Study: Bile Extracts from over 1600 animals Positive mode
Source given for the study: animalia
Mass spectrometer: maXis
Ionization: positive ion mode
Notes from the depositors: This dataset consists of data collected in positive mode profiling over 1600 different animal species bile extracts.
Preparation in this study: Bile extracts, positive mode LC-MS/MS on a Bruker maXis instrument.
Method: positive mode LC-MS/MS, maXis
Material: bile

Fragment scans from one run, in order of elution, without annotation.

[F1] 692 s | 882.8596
135.005 21
158.960 18
200.954 17
226.952 59
227.950 8
268.938 7
268.964 9
269.992 8
270.978 100
271.970 5
294.936 8
336.879 7
336.923 25
338.960 16
362.910 13
404.919 6
406.935 8
406.965 8
408.956 6
430.923 5
472.881 7
474.945 17

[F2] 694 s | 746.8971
135.002 39
158.944 7
158.965 18
200.951 81
202.990 10
226.947 53
270.916 8
270.978 100
271.946 7
271.981 9
314.986 6
336.890 6
336.924 25
338.965 12
362.933 7
404.914 11
405.986 9
675.566 11
675.617 9
676.601 12
677.648 7
709.370 7

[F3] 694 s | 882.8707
135.006 10
158.962 15
200.943 20
202.989 5
226.952 45
262.986 5
268.953 6
270.976 100
271.965 8
336.906 4
336.932 11
338.971 8
362.917 16
404.911 4
406.902 5
406.955 21
430.912 5
472.841 6
472.892 4
474.928 25
540.911 4
542.891 4

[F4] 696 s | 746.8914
135.002 48
158.961 10
184.070 15
200.949 38
203.001 5
204.062 6
226.011 5
226.904 5
226.951 56
227.944 5
270.924 9
270.974 100
271.988 11
336.928 23
342.033 5
362.933 5
404.896 7
406.957 6
474.936 4
675.606 17
676.609 9
677.629 6

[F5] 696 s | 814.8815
135.002 24
149.052 9
158.962 20
177.159 5
184.071 11
200.947 26
202.987 7
225.062 5
226.903 5
226.948 38
270.000 5
270.976 100
271.978 9
294.935 7
336.926 11
362.927 8
404.916 6
448.906 4
474.912 11
498.901 4
675.569 7
676.632 6

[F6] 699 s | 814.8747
134.020 5
135.001 29
158.961 12
184.067 7
200.912 6
200.954 16
202.987 5
226.951 43
244.977 4
269.943 4
270.977 100
271.971 7
294.945 4
336.922 11
337.909 5
338.957 4
340.969 6
362.935 12
380.950 4
406.952 9
474.939 8
542.944 5

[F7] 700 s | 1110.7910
158.966 10
226.950 100
270.974 11
294.911 12
294.936 27
298.004 5
362.850 7
362.926 50
363.923 11
430.863 13
430.909 81
431.898 9
498.799 9
498.887 33
499.911 7
566.785 8
566.899 23
567.905 8
634.870 14
702.799 6
702.868 12
770.857 7

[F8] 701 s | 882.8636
134.993 10
158.957 15
200.950 27
226.951 58
268.962 7
269.971 8
269.997 9
270.974 100
271.976 13
294.934 7
311.016 6
336.929 13
338.953 12
340.940 6
362.941 8
404.926 6
406.947 11
430.880 7
430.923 14
472.858 9
474.939 12
610.937 9

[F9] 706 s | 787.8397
107.967 6
135.000 13
158.961 33
162.055 7
174.022 6
175.044 7
176.070 7
184.071 21
200.946 7
216.981 6
226.951 100
227.957 6
243.933 21
244.989 7
270.973 17
312.033 12
312.983 7
315.000 20
362.925 13
430.910 9
447.899 6
516.097 5

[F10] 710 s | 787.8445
134.984 8
158.960 18
175.037 6
184.073 11
200.953 8
226.952 100
243.916 10
243.943 21
244.982 7
247.000 7
270.955 5
294.930 10
311.004 6
311.929 6
311.989 4
312.030 12
312.989 6
362.923 15
379.916 8
380.941 4
430.923 9
447.895 7

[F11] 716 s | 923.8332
176.067 6
200.934 6
226.953 100
244.955 8
244.984 8
270.978 13
294.924 8
312.041 10
313.002 5
313.024 5
314.979 5
315.008 8
362.883 6
362.922 15
379.918 8
380.929 6
430.906 11
447.900 14
463.174 6
474.943 5
580.920 5
702.877 6

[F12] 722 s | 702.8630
158.963 25
162.056 1
184.073 3
226.950 100
227.958 4
294.936 7
298.032 1
362.922 13
430.867 1
430.913 4

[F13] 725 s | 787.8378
158.963 44
184.075 31
200.959 14
226.948 100
243.931 11
243.950 18
244.976 6
270.980 15
294.936 11
310.915 8
311.927 8
315.009 8
327.870 6
333.970 6
362.913 9
378.918 6
380.954 11
430.910 14
446.873 5
447.908 10
518.974 6
624.886 5

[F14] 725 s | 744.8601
134.999 22
158.957 9
200.952 82
201.963 6
226.949 45
268.934 8
269.997 8
270.886 7
270.979 100
271.986 7
272.951 6
294.939 6
336.921 36
362.917 9
379.916 10
404.922 16
406.958 16
440.328 5
472.880 13
474.920 11
474.960 6
540.895 6

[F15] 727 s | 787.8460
135.004 11
158.963 28
176.066 8
184.024 5
184.073 35
197.977 6
200.956 22
226.953 100
243.945 35
244.939 5
244.969 7
270.970 8
270.991 9
310.930 11
311.928 7
336.918 7
362.943 7
378.916 8
379.899 9
380.968 6
430.930 7
447.894 8

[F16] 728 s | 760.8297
135.000 6
158.967 22
184.071 29
185.069 5
200.953 41
216.922 34
217.927 6
218.919 8
226.953 100
227.955 15
270.981 9
292.967 5
336.928 9
352.883 12
354.895 5
362.923 9
420.865 6
421.910 5
487.969 6
689.617 9
690.628 7
691.633 7

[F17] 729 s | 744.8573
135.004 5
158.968 6
164.923 3
184.075 18
200.893 4
200.952 100
226.883 4
226.948 25
228.966 3
243.946 3
245.977 3
268.936 3
270.972 16
286.956 5
336.926 23
353.877 3
362.917 7
378.907 4
403.974 3
404.913 9
405.960 3
544.278 4

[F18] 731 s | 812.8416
135.003 6
146.982 17
158.957 12
184.074 100
185.076 11
200.952 80
207.996 11
216.921 5
226.953 20
270.974 5
336.925 26
362.891 5
362.931 5
404.915 18
410.865 4
436.884 4
472.895 5
544.269 4
605.543 11
627.515 6
751.506 4
810.608 5

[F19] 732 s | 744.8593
158.961 7
184.074 9
200.952 100
201.948 3
216.918 4
226.954 25
268.927 5
268.949 7
268.977 3
270.970 5
289.894 3
310.905 4
336.930 41
337.909 3
362.934 3
378.912 6
404.915 8
463.221 3
514.900 3
542.495 4
544.269 9
684.493 3

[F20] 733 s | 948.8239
158.964 28
200.912 12
200.949 44
216.920 7
226.952 90
270.979 10
301.078 7
336.925 100
337.934 10
349.011 8
362.929 19
404.911 48
420.902 14
430.893 8
472.894 41
498.898 8
540.888 21
608.874 16
676.862 8
718.818 9
796.810 7
810.604 7

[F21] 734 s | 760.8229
158.966 42
184.073 20
185.079 3
200.951 25
216.860 3
216.925 32
218.919 10
226.951 100
227.962 4
284.900 4
336.925 21
337.940 3
352.898 17
354.901 6
362.925 11
404.909 13
420.875 7
422.889 3
430.911 3
472.876 4
540.883 6
560.251 3

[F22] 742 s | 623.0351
125.993 8
248.978 7
274.932 5
287.947 10
289.939 10
329.961 5
331.951 17
351.944 8
353.942 6
393.966 20
395.965 6
413.976 12
415.969 16
455.984 14
457.982 10
475.996 15
477.989 48
540.005 100
540.998 11
558.006 36
559.025 5
623.032 82

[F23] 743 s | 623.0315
289.942 17
290.917 7
291.942 7
331.959 13
351.958 12
353.966 8
373.965 6
391.988 5
393.973 27
413.971 15
415.969 18
455.990 24
457.972 6
475.990 20
477.988 41
478.986 7
539.902 6
540.004 100
541.015 15
558.020 26
559.016 7
623.032 75

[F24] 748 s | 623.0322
125.990 5
204.973 4
245.937 6
289.944 8
290.932 6
331.952 12
351.961 9
373.973 5
391.977 5
393.968 16
395.969 4
413.967 12
415.971 17
455.987 18
457.984 5
475.991 22
477.992 39
540.008 100
541.003 12
558.016 33
559.021 6
623.029 85

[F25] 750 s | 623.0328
274.932 5
287.946 5
289.942 12
290.926 5
331.952 14
351.956 6
353.953 5
373.965 5
393.969 25
413.976 16
415.972 14
455.988 23
457.987 6
475.994 22
477.988 41
478.988 9
539.905 4
540.005 95
541.009 10
558.013 34
559.011 5
623.032 100

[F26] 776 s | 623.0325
269.933 4
287.947 5
289.940 7
291.938 4
311.945 5
331.954 15
333.944 4
351.960 10
373.960 5
393.969 25
395.969 5
413.974 13
415.971 13
455.989 22
457.983 6
475.992 25
477.992 39
478.989 4
540.007 100
541.013 11
558.016 33
623.033 100

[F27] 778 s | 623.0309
245.935 4
287.949 5
289.945 11
291.939 5
329.959 5
331.952 14
351.960 11
353.956 6
373.968 4
393.970 25
395.962 5
413.977 17
415.972 14
455.990 20
457.983 6
475.992 24
477.989 45
478.980 4
540.006 100
541.005 12
558.018 33
623.033 96

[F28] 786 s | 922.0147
301.141 12
789.914 4
790.006 4
922.013 100

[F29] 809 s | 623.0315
269.936 5
287.951 5
289.945 6
290.927 5
291.938 5
331.953 12
351.958 10
373.962 5
393.969 22
395.968 5
413.975 12
415.969 13
455.988 22
457.980 7
475.993 25
477.987 42
478.993 5
540.005 100
541.006 9
558.017 33
559.018 5
623.032 88

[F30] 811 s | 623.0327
245.939 5
287.949 7
289.940 7
290.927 5
291.939 5
331.952 14
351.960 8
353.959 5
373.962 5
393.971 24
395.963 6
413.976 20
415.971 14
455.985 19
457.985 5
475.994 25
477.988 37
478.983 6
540.006 100
541.010 10
558.018 34
623.031 91

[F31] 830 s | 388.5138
107.090 6
148.982 13
149.024 100
291.029 6
299.927 5
309.025 7
327.072 19
333.137 6

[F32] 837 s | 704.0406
207.001 7
216.916 6
396.976 5
473.111 7
499.882 5
601.966 9
643.842 7
643.897 6
644.007 100
645.011 12
646.013 7

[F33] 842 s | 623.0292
269.938 5
287.946 5
289.942 7
290.926 4
331.954 13
351.960 9
353.954 5
373.968 4
393.968 24
395.967 5
413.973 16
415.970 11
455.982 22
457.979 7
475.988 20
477.986 37
478.985 5
540.002 100
541.003 12
558.016 35
559.016 4
623.028 92
